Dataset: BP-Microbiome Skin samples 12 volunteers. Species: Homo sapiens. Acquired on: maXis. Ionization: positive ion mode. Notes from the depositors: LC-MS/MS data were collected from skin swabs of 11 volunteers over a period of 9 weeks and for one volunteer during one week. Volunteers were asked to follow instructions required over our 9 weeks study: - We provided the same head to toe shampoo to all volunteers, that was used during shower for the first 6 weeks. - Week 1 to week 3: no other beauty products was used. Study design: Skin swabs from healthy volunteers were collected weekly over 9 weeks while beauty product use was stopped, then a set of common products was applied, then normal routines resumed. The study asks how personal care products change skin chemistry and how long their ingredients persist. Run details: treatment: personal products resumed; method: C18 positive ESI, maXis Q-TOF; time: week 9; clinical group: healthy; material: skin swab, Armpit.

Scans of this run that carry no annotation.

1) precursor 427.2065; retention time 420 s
427.209[999] 228.199[183]
311.304[175] 302.276[162]
130.155[154] 314.233[154]
90.980[151] 295.096[127]
357.912[127] 239.138[125]

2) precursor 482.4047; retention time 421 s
465.376[999] 482.399[558]
466.382[448] 283.177[441]
134.095[338] 425.369[231]
173.149[217] 283.214[217]
140.071[213] 182.990[206]

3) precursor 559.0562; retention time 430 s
133.082[999] 553.715[782]
122.064[660] 371.272[634]
542.195[634] 554.367[625]
221.136[608] 488.296[608]
111.116[582] 142.163[582]

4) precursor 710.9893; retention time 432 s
133.087[999] 177.112[678]
710.980[480] 124.080[470]
452.402[445] 117.089[420]
708.455[391] 677.410[366]
164.107[336] 328.681[336]

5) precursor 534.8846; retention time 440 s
89.061[999] 85.102[814]
265.170[800] 199.122[767]
501.324[761] 133.088[754]
283.176[655] 305.748[655]
371.238[609] 438.286[549]

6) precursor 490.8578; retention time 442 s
89.059[999] 133.086[881]
459.274[733] 199.126[680]
221.139[491] 102.069[449]
158.966[449] 327.766[449]
175.127[438] 177.111[438]

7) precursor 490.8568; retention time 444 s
384.246[999] 133.086[693]
161.121[493] 232.120[486]
384.718[480] 102.067[460]
469.297[453] 221.138[440]
184.888[426] 285.286[393]

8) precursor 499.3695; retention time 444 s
89.059[999] 491.851[699]
491.356[668] 490.855[631]
133.085[600] 269.286[570]
221.143[496] 392.764[484]
497.396[466] 468.849[411]

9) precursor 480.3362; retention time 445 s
133.087[999] 199.128[833]
471.320[766] 465.385[741]
362.711[674] 373.208[658]
144.078[641] 265.171[633]
468.848[599] 80.052[591]

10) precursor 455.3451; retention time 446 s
89.060[999] 447.324[714]
340.202[637] 348.725[545]
449.312[535] 133.086[510]
232.129[433] 199.125[372]
438.307[362] 447.848[341]

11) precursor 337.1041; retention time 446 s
337.106[999] 129.067[337]
319.274[337] 224.127[308]
311.192[280] 200.985[200]

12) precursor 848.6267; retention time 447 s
848.625[999] 177.115[646]
133.087[367] 657.979[321]
351.294[312] 289.099[293]
516.764[293] 105.067[289]
562.796[261] 809.010[261]
